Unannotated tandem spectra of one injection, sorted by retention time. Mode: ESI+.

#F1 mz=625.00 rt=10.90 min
s (> 50 %): [200.201 / 368.425 / 399.308 / 443.334 / 619.310]
m (15–50 %): [201.047 / 279.094 / 282.279 / 355.282 / 385.178]
w (≤ 15 %): [98.962 / 105.070 / 201.204 / 262.159 / 283.282 / 369.428 / 400.312 / 444.337 / 480.457 / 487.360 / 620.312 / 622.337]

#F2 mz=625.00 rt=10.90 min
s (> 50 %): [200.201 / 443.334]
m (15–50 %): [282.280 / 355.282 / 368.425 / 385.179 / 399.308 / 487.361 / 619.310]
w (≤ 15 %): [98.962 / 105.070 / 201.047 / 201.204 / 279.094 / 283.283 / 369.429 / 400.312 / 444.337 / 480.457 / 600.328 / 620.315 / 622.338]

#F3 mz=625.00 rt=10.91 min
s (> 50 %): [200.201 / 443.334]
m (15–50 %): [201.047 / 279.094 / 282.280 / 355.282 / 368.425 / 385.178 / 399.308 / 444.338 / 487.361 / 619.310]
w (≤ 15 %): [105.070 / 201.204 / 283.282 / 369.429 / 400.312 / 480.456 / 531.387 / 600.325 / 620.314 / 622.339]

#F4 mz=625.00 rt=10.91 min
s (> 50 %): [200.201 / 399.309 / 443.334 / 487.361]
m (15–50 %): [201.047 / 279.094 / 282.280 / 355.282 / 368.425 / 385.179 / 444.338 / 480.457 / 531.387 / 575.413 / 619.310]
w (≤ 15 %): [98.962 / 201.205 / 369.429 / 400.312 / 488.364 / 600.327 / 619.439]

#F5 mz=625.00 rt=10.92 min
s (> 50 %): [200.201 / 399.308 / 443.334 / 487.361]
m (15–50 %): [201.047 / 279.094 / 282.279 / 355.282 / 368.426 / 385.178 / 444.337 / 480.456 / 488.364 / 531.387 / 575.413 / 619.309 / 619.438]
w (≤ 15 %): [98.962 / 133.086 / 383.276 / 400.311 / 578.314]

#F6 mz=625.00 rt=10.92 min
s (> 50 %): [399.308 / 443.335 / 487.361 / 531.387]
m (15–50 %): [133.087 / 200.202 / 201.047 / 279.094 / 282.279 / 355.283 / 368.426 / 383.277 / 385.179 / 444.338 / 480.457 / 488.364 / 575.413 / 619.310 / 619.439]
w (≤ 15 %): [98.962 / 400.312 / 427.304]

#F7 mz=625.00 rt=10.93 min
s (> 50 %): [399.308 / 443.334 / 487.360 / 531.387]
m (15–50 %): [98.962 / 133.087 / 200.202 / 201.047 / 279.094 / 355.282 / 368.425 / 385.179 / 400.311 / 427.303 / 444.338 / 480.457 / 485.113 / 488.364 / 575.413 / 619.310 / 619.439]
w (≤ 15 %): [532.391]

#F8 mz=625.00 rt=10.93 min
s (> 50 %): [399.308 / 443.334 / 487.360 / 531.387]
m (15–50 %): [98.962 / 133.087 / 201.046 / 279.094 / 355.282 / 368.425 / 385.179 / 400.312 / 427.303 / 444.337 / 480.456 / 485.112 / 486.114 / 488.364 / 532.391 / 575.413 / 619.310 / 619.438]

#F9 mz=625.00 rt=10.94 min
s (> 50 %): [399.308 / 427.303 / 443.334 / 485.113 / 487.361 / 531.387]
m (15–50 %): [98.962 / 133.087 / 201.047 / 279.094 / 355.282 / 368.425 / 385.179 / 400.311 / 444.338 / 486.114 / 487.112 / 488.364 / 575.412 / 619.439]
w (≤ 15 %): [480.457 / 532.391]

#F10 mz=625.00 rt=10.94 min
s (> 50 %): [399.309 / 443.334 / 485.113]
m (15–50 %): [201.047 / 279.094 / 368.425 / 385.179 / 427.303 / 444.338 / 471.329 / 486.114 / 487.112 / 487.360 / 531.387 / 575.412 / 619.439]
w (≤ 15 %): [133.087 / 207.033 / 281.052 / 341.019 / 355.283 / 488.363]

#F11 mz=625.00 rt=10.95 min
s (> 50 %): [443.334 / 485.113]
m (15–50 %): [399.308 / 427.303 / 471.330 / 486.114 / 487.112 / 487.360 / 531.386 / 575.413]
w (≤ 15 %): [201.047 / 207.033 / 279.094 / 281.052 / 341.018 / 355.283 / 368.425 / 385.179 / 429.261 / 444.337 / 488.364 / 619.439]

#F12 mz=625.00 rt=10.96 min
s (> 50 %): [443.335 / 485.113]
m (15–50 %): [341.018 / 399.308 / 471.329 / 486.114 / 487.112 / 487.360 / 531.387 / 575.413]
w (≤ 15 %): [201.047 / 207.033 / 279.094 / 281.052 / 368.426 / 385.179 / 427.304 / 429.262 / 444.338 / 488.112 / 488.365 / 619.439]

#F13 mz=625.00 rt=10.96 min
s (> 50 %): [443.335 / 485.113]
m (15–50 %): [399.308 / 429.261 / 471.329 / 486.113 / 487.112 / 487.361 / 531.387 / 575.413]
w (≤ 15 %): [133.087 / 201.047 / 207.033 / 279.094 / 281.051 / 341.019 / 368.426 / 385.179 / 444.338 / 488.112 / 488.364 / 619.439]

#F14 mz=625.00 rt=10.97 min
s (> 50 %): [443.335 / 485.113]
m (15–50 %): [399.309 / 429.262 / 471.329 / 486.114 / 487.112 / 487.361 / 531.387 / 575.414]
w (≤ 15 %): [201.047 / 207.033 / 279.094 / 281.052 / 341.018 / 368.426 / 385.179 / 413.233 / 444.338 / 488.364 / 515.356 / 619.440]

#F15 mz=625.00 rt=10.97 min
s (> 50 %): [443.334 / 485.112]
m (15–50 %): [399.308 / 429.261 / 486.113 / 487.111 / 487.360 / 531.387 / 575.413 / 619.438]
w (≤ 15 %): [201.047 / 207.033 / 279.094 / 281.052 / 341.018 / 368.425 / 385.178 / 413.233 / 444.337 / 471.329 / 488.364 / 515.355]

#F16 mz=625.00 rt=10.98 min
s (> 50 %): [443.334 / 485.112 / 487.360]
m (15–50 %): [201.047 / 279.094 / 385.178 / 399.307 / 429.261 / 444.338 / 486.113 / 487.110 / 531.387 / 575.412 / 619.438]
w (≤ 15 %): [133.086 / 207.032 / 281.051 / 341.018 / 368.425 / 413.233 / 427.245 / 488.364]

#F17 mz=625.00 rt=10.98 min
s (> 50 %): [443.334 / 485.113 / 487.360]
m (15–50 %): [201.047 / 262.160 / 279.094 / 385.179 / 399.308 / 427.246 / 444.339 / 486.113 / 487.112 / 488.364 / 531.387 / 575.413 / 619.439]
w (≤ 15 %): [133.087 / 341.019 / 368.426 / 413.233 / 492.457 / 532.390]

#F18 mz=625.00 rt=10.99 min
s (> 50 %): [443.334 / 485.113 / 487.360 / 531.387 / 575.413]
m (15–50 %): [98.961 / 201.047 / 262.159 / 279.094 / 368.426 / 385.179 / 399.308 / 427.246 / 444.338 / 486.114 / 487.111 / 488.364 / 492.456 / 532.391 / 563.504 / 576.416 / 619.439]

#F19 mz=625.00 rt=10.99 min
s (> 50 %): [443.334 / 485.113 / 487.360 / 531.387 / 575.413]
m (15–50 %): [98.962 / 133.087 / 201.047 / 262.159 / 279.094 / 368.426 / 385.179 / 399.308 / 427.246 / 444.338 / 486.114 / 487.111 / 488.363 / 492.456 / 532.391 / 567.350 / 619.439]

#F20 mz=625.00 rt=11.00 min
s (> 50 %): [279.094 / 399.308 / 443.335 / 487.361 / 492.457 / 531.386 / 575.412]
m (15–50 %): [98.962 / 133.087 / 201.047 / 262.159 / 355.282 / 368.427 / 385.178 / 427.245 / 444.338 / 485.113 / 488.364 / 532.391 / 563.503 / 567.351 / 619.439]

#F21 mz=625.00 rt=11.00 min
s (> 50 %): [201.047 / 279.093 / 385.178 / 399.308 / 443.334 / 487.360 / 492.456 / 531.386 / 567.349 / 575.412]
m (15–50 %): [98.962 / 100.076 / 133.087 / 262.159 / 301.077 / 355.282 / 368.425 / 427.246 / 444.337 / 488.364 / 563.503 / 619.439]

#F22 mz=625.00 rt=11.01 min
s (> 50 %): [201.047 / 279.094 / 385.179 / 399.308 / 427.246 / 443.334 / 487.360 / 492.456 / 531.386 / 567.350 / 575.413]
m (15–50 %): [98.962 / 100.076 / 262.159 / 301.075 / 355.282 / 368.425 / 488.363 / 561.396 / 563.505 / 606.395 / 619.438]

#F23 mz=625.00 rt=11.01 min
s (> 50 %): [201.047 / 279.094 / 355.282 / 385.178 / 399.308 / 427.245 / 443.334 / 487.360 / 531.386 / 567.350]
m (15–50 %): [98.962 / 100.076 / 262.160 / 368.425 / 429.260 / 492.456 / 561.396 / 563.503 / 568.352 / 575.412 / 591.388 / 619.438]

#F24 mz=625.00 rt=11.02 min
s (> 50 %): [427.245 / 443.334]
m (15–50 %): [98.962 / 100.076 / 201.046 / 279.094 / 301.141 / 355.282 / 368.425 / 385.179 / 399.215 / 399.308 / 428.248 / 429.260 / 487.360 / 492.457 / 531.386 / 562.369 / 563.504 / 567.351 / 575.411 / 619.436]

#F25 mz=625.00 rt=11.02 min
s (> 50 %): [427.246]
m (15–50 %): [201.047 / 279.094 / 301.141 / 355.282 / 385.179 / 399.215 / 399.309 / 428.249 / 429.260 / 443.334 / 487.360 / 531.386]
w (≤ 15 %): [98.961 / 301.076 / 315.121 / 368.425 / 492.458 / 563.504 / 567.351 / 575.413 / 619.438]

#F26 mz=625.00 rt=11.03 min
s (> 50 %): [427.245]
m (15–50 %): [301.141 / 428.248 / 429.260 / 443.334]
w (≤ 15 %): [98.962 / 100.076 / 167.104 / 189.016 / 201.046 / 279.094 / 315.121 / 355.282 / 385.179 / 399.214 / 399.308 / 430.264 / 487.360 / 531.386 / 562.368 / 563.502 / 575.413]

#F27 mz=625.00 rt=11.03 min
s (> 50 %): [427.246]
m (15–50 %): [428.249 / 429.260]
w (≤ 15 %): [98.962 / 167.105 / 189.016 / 201.047 / 266.999 / 279.094 / 301.141 / 315.121 / 355.282 / 385.179 / 399.214 / 399.308 / 430.264 / 443.334 / 487.359 / 531.386 / 562.370 / 563.503 / 575.414]

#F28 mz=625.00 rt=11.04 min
s (> 50 %): [427.245]
m (15–50 %): [428.249 / 429.260]
w (≤ 15 %): [98.962 / 167.104 / 189.016 / 201.046 / 256.265 / 279.094 / 301.142 / 315.121 / 355.070 / 355.282 / 385.178 / 399.214 / 399.308 / 430.264 / 443.334 / 487.361 / 531.385 / 563.502 / 575.412]

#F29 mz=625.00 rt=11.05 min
s (> 50 %): [427.246]
m (15–50 %): [399.308 / 428.249 / 429.260 / 443.334]
w (≤ 15 %): [98.962 / 167.105 / 189.016 / 201.046 / 256.264 / 267.000 / 279.094 / 301.141 / 315.120 / 355.282 / 385.178 / 430.263 / 487.360 / 494.472 / 531.387 / 563.503 / 591.387]

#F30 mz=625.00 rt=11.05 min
s (> 50 %): [427.246]
m (15–50 %): [256.264 / 399.308 / 428.249 / 429.260 / 443.334 / 494.472]
w (≤ 15 %): [98.962 / 167.105 / 189.017 / 201.047 / 279.094 / 301.141 / 315.120 / 355.281 / 385.179 / 430.264 / 444.337 / 487.360 / 495.476 / 531.387 / 575.413]

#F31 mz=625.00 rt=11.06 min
s (> 50 %): [427.245 / 429.261 / 494.472]
m (15–50 %): [201.047 / 256.264 / 279.094 / 301.142 / 385.179 / 399.308 / 428.249 / 430.264 / 443.334 / 487.360 / 495.476]
w (≤ 15 %): [98.962 / 315.121 / 355.281 / 444.339 / 531.387 / 563.504 / 575.414 / 591.388]

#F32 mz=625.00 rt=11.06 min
s (> 50 %): [427.246 / 429.261 / 443.334 / 494.472]
m (15–50 %): [201.047 / 256.264 / 279.093 / 301.141 / 385.179 / 399.308 / 428.249 / 430.264 / 487.360 / 495.476 / 531.387 / 575.411]
w (≤ 15 %): [98.962 / 355.282 / 444.339 / 563.503 / 591.386 / 619.439]

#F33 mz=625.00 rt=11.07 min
s (> 50 %): [429.261 / 443.333 / 494.472]
m (15–50 %): [201.047 / 256.264 / 279.094 / 301.141 / 385.179 / 399.308 / 427.246 / 430.264 / 487.359 / 495.475 / 531.386 / 575.411 / 619.438]
w (≤ 15 %): [98.961 / 428.249 / 444.337 / 488.362 / 563.504 / 591.385]

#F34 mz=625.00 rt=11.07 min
s (> 50 %): [429.261 / 443.334 / 494.472]
m (15–50 %): [201.047 / 256.264 / 279.094 / 301.141 / 385.178 / 399.307 / 427.245 / 430.265 / 487.360 / 495.474 / 531.387 / 575.413 / 591.388 / 619.439]
w (≤ 15 %): [98.962 / 324.289 / 330.315 / 444.336 / 488.365]

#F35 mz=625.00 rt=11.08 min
s (> 50 %): [429.261 / 443.334 / 487.361 / 494.472]
m (15–50 %): [98.962 / 201.047 / 256.264 / 279.093 / 301.141 / 324.290 / 330.316 / 385.179 / 399.309 / 427.246 / 430.265 / 495.475 / 496.327 / 531.387 / 563.505 / 575.412 / 591.388 / 619.439]

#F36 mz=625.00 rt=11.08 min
s (> 50 %): [201.047 / 279.094 / 429.261 / 443.334 / 487.360 / 494.472 / 531.386]
m (15–50 %): [98.962 / 259.242 / 324.290 / 330.317 / 385.179 / 399.308 / 422.233 / 427.246 / 430.265 / 495.476 / 496.326 / 563.504 / 575.413 / 591.389 / 619.439]

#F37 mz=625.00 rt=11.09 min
s (> 50 %): [494.472]
m (15–50 %): [95.086 / 98.962 / 100.076 / 201.047 / 279.094 / 324.289 / 385.179 / 399.308 / 422.232 / 429.260 / 443.333 / 466.221 / 487.358 / 495.476 / 496.325 / 531.387 / 563.504 / 575.413 / 591.386 / 609.362 / 619.439]

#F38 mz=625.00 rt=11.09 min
s (> 50 %): [494.472]
m (15–50 %): [95.086 / 97.102 / 98.962 / 100.076 / 135.117 / 201.047 / 279.093 / 282.280 / 324.289 / 385.179 / 399.308 / 422.233 / 443.334 / 466.222 / 487.359 / 495.475 / 496.328 / 531.386 / 575.411 / 591.388 / 619.438]

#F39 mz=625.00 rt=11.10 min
s (> 50 %): [494.472]
m (15–50 %): [83.086 / 95.086 / 97.101 / 100.076 / 109.102 / 121.101 / 135.117 / 201.047 / 247.243 / 279.093 / 282.280 / 324.289 / 385.179 / 422.233 / 443.334 / 466.221 / 487.359 / 495.476 / 496.326 / 531.386 / 575.411]

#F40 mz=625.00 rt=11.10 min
s (> 50 %): [324.289 / 494.472]
m (15–50 %): [83.086 / 95.086 / 97.101 / 100.076 / 107.086 / 109.101 / 121.102 / 135.118 / 149.133 / 201.047 / 247.243 / 279.094 / 282.279 / 422.232 / 443.334 / 466.221 / 487.359 / 495.475 / 496.326 / 531.386]

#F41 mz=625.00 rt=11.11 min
s (> 50 %): [201.047 / 279.094 / 282.279 / 324.290 / 494.472 / 496.328]
m (15–50 %): [83.086 / 95.086 / 97.102 / 98.962 / 100.076 / 121.101 / 135.117 / 247.243 / 265.253 / 422.233 / 427.246 / 443.334 / 466.221 / 487.358 / 495.475 / 496.831]

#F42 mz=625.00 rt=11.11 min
s (> 50 %): [201.046 / 279.094 / 324.290 / 422.232 / 427.246 / 494.472 / 496.329]
m (15–50 %): [83.086 / 95.086 / 97.102 / 98.962 / 100.076 / 121.102 / 135.117 / 247.242 / 282.279 / 443.334 / 466.220 / 487.357 / 496.830 / 563.504 / 591.386]

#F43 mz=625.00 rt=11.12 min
s (> 50 %): [201.047 / 279.094 / 324.290 / 422.234 / 494.472 / 496.328]
m (15–50 %): [95.086 / 98.962 / 100.076 / 282.279 / 296.238 / 355.282 / 399.309 / 427.245 / 443.334 / 466.221 / 487.357 / 496.831 / 518.346 / 531.387 / 563.503 / 591.389]

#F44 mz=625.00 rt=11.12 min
s (> 50 %): [201.047 / 279.094 / 324.290 / 422.235 / 496.328]
m (15–50 %): [95.086 / 98.962 / 100.076 / 296.238 / 301.076 / 325.293 / 355.282 / 399.308 / 427.245 / 443.334 / 466.221 / 487.357 / 494.472 / 496.831 / 531.387 / 563.503 / 591.388]

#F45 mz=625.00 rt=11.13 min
s (> 50 %): [201.047 / 279.094 / 324.290 / 422.234 / 496.328]
m (15–50 %): [98.962 / 100.076 / 267.000 / 296.238 / 301.076 / 325.292 / 355.282 / 399.308 / 427.246 / 429.261 / 443.334 / 466.221 / 487.356 / 494.472 / 496.831 / 563.502 / 591.387]

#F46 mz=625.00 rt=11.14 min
s (> 50 %): [201.046 / 279.094 / 324.290 / 422.232 / 429.262 / 496.329]
m (15–50 %): [98.962 / 100.076 / 267.000 / 296.237 / 301.075 / 325.292 / 355.070 / 355.282 / 399.309 / 427.245 / 443.333 / 466.222 / 487.354 / 496.831 / 563.504 / 591.389]

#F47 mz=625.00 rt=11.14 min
s (> 50 %): [201.047 / 267.000 / 279.094 / 324.290 / 355.070 / 429.261 / 496.328]
m (15–50 %): [98.962 / 100.076 / 301.076 / 325.292 / 399.309 / 422.233 / 427.246 / 430.265 / 443.333 / 466.222 / 487.353 / 496.831 / 497.331 / 563.504 / 591.387]

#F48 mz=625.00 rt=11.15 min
s (> 50 %): [266.999 / 324.290 / 429.261 / 496.329]
m (15–50 %): [98.962 / 201.047 / 279.094 / 355.070 / 356.071 / 399.309 / 422.233 / 430.265 / 443.334 / 466.220 / 487.351 / 496.831 / 563.503 / 591.388]
w (≤ 15 %): [100.076 / 268.000 / 301.076 / 497.333]

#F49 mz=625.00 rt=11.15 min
s (> 50 %): [429.261 / 496.328]
m (15–50 %): [201.047 / 266.999 / 279.094 / 324.289 / 355.070 / 422.233 / 430.264 / 443.334 / 466.221 / 487.351 / 496.831]
w (≤ 15 %): [98.962 / 100.076 / 268.000 / 301.076 / 356.072 / 399.308 / 497.333 / 563.504 / 591.387]

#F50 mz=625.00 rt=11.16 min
s (> 50 %): [429.261 / 496.329]
m (15–50 %): [98.962 / 201.046 / 266.999 / 279.094 / 324.289 / 355.070 / 422.233 / 430.265 / 443.334 / 466.221 / 487.350 / 496.830]
w (≤ 15 %): [100.076 / 268.001 / 301.076 / 356.071 / 399.310 / 497.332 / 563.504 / 591.387]

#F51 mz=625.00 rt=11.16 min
s (> 50 %): [429.261 / 496.328]
m (15–50 %): [98.962 / 201.047 / 266.999 / 279.094 / 324.289 / 355.070 / 399.309 / 422.233 / 430.265 / 443.333 / 466.221 / 487.352 / 496.830 / 497.333 / 563.504]
w (≤ 15 %): [100.076 / 124.087 / 301.075 / 356.071 / 591.389]

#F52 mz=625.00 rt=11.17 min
s (> 50 %): [201.047 / 429.261 / 496.329]
m (15–50 %): [98.962 / 100.076 / 267.000 / 279.094 / 301.076 / 324.289 / 355.071 / 399.310 / 422.233 / 430.265 / 443.334 / 466.222 / 487.357 / 496.831 / 497.332 / 563.503 / 591.389]
w (≤ 15 %): [124.087 / 427.245]

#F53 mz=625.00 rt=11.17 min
s (> 50 %): [496.328]
m (15–50 %): [98.962 / 100.076 / 201.047 / 279.094 / 301.075 / 324.289 / 422.232 / 427.245 / 429.262 / 443.333 / 466.221 / 487.357 / 496.830 / 497.332 / 563.502 / 591.388]
w (≤ 15 %): [124.087 / 262.159 / 399.309 / 481.314 / 531.386]

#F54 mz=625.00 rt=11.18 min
s (> 50 %): [496.328]
m (15–50 %): [98.962 / 100.076 / 201.047 / 279.094 / 301.076 / 324.289 / 399.307 / 427.246 / 429.262 / 443.334 / 481.314 / 487.359 / 496.830 / 497.332 / 563.503 / 591.388]
w (≤ 15 %): [124.087 / 262.160 / 365.317 / 422.233 / 466.222]

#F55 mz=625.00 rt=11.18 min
s (> 50 %): [279.094 / 496.328]
m (15–50 %): [98.962 / 100.076 / 201.047 / 324.290 / 365.316 / 399.308 / 427.246 / 429.262 / 443.333 / 481.313 / 487.362 / 496.832 / 497.331 / 563.503]
w (≤ 15 %): [262.159 / 301.076 / 383.326 / 422.233 / 531.387 / 591.389]

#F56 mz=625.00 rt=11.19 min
s (> 50 %): [496.328]
m (15–50 %): [98.962 / 100.076 / 201.046 / 279.094 / 324.290 / 365.317 / 383.328 / 399.308 / 429.262 / 443.334 / 481.313 / 487.359 / 496.830 / 497.331 / 563.505]
w (≤ 15 %): [115.087 / 124.088 / 301.075 / 366.314 / 427.246 / 591.388]

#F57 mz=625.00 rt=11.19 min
s (> 50 %): [279.094 / 496.327]
m (15–50 %): [98.962 / 100.076 / 115.087 / 201.047 / 270.280 / 301.077 / 365.317 / 383.327 / 399.309 / 429.262 / 443.334 / 487.360 / 496.831 / 497.326 / 563.504 / 591.389]
w (≤ 15 %): [324.289 / 430.264 / 481.312 / 595.346]

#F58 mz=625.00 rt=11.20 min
s (> 50 %): [279.094 / 429.262 / 496.327]
m (15–50 %): [98.962 / 100.076 / 201.047 / 270.280 / 365.316 / 383.326 / 399.308 / 430.265 / 443.334 / 487.360 / 496.830 / 497.330 / 563.502 / 591.386 / 595.344]
w (≤ 15 %): [115.086 / 149.024 / 301.076 / 481.315]

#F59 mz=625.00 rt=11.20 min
s (> 50 %): [429.261 / 496.326]
m (15–50 %): [98.962 / 201.047 / 270.280 / 279.094 / 430.265 / 443.334 / 467.298 / 496.830 / 563.503]
w (≤ 15 %): [100.076 / 149.024 / 301.076 / 317.137 / 365.315 / 399.308 / 487.360 / 497.329 / 531.387 / 591.388 / 595.345]

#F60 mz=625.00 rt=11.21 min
s (> 50 %): [429.261 / 496.327]
m (15–50 %): [201.047 / 279.094 / 430.264 / 443.334 / 467.298 / 496.830]
w (≤ 15 %): [98.962 / 100.076 / 124.087 / 149.023 / 270.279 / 301.075 / 317.136 / 399.307 / 487.360 / 497.332 / 531.385 / 563.502 / 591.387 / 595.345]

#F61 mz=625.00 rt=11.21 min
s (> 50 %): [429.261]
m (15–50 %): [201.047 / 279.094 / 430.266 / 443.334 / 467.298 / 496.328 / 496.831]
w (≤ 15 %): [98.962 / 100.076 / 124.087 / 149.024 / 270.281 / 282.222 / 301.076 / 317.137 / 399.308 / 487.360 / 495.330 / 497.333 / 563.503 / 591.387]

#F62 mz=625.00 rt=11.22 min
s (> 50 %): [429.261]
m (15–50 %): [98.962 / 201.047 / 279.094 / 430.264 / 443.334 / 467.299 / 496.328 / 496.830 / 563.503]
w (≤ 15 %): [100.076 / 124.088 / 149.024 / 276.176 / 282.223 / 301.075 / 317.136 / 399.308 / 487.361 / 497.332 / 531.386 / 591.386]

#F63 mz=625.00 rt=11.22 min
s (> 50 %): [429.261]
m (15–50 %): [98.962 / 201.046 / 276.174 / 279.094 / 430.264 / 443.334 / 467.300 / 496.328 / 496.831 / 563.503]
w (≤ 15 %): [95.086 / 100.076 / 124.087 / 149.023 / 301.075 / 385.179 / 399.308 / 487.360 / 497.333 / 531.385 / 591.387]

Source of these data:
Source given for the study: cover crops
Material: root exudate
Setting: hydroponic
Method: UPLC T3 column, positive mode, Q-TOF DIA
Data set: CoverCrop RootExudates LCMS/MS DIA
Accession: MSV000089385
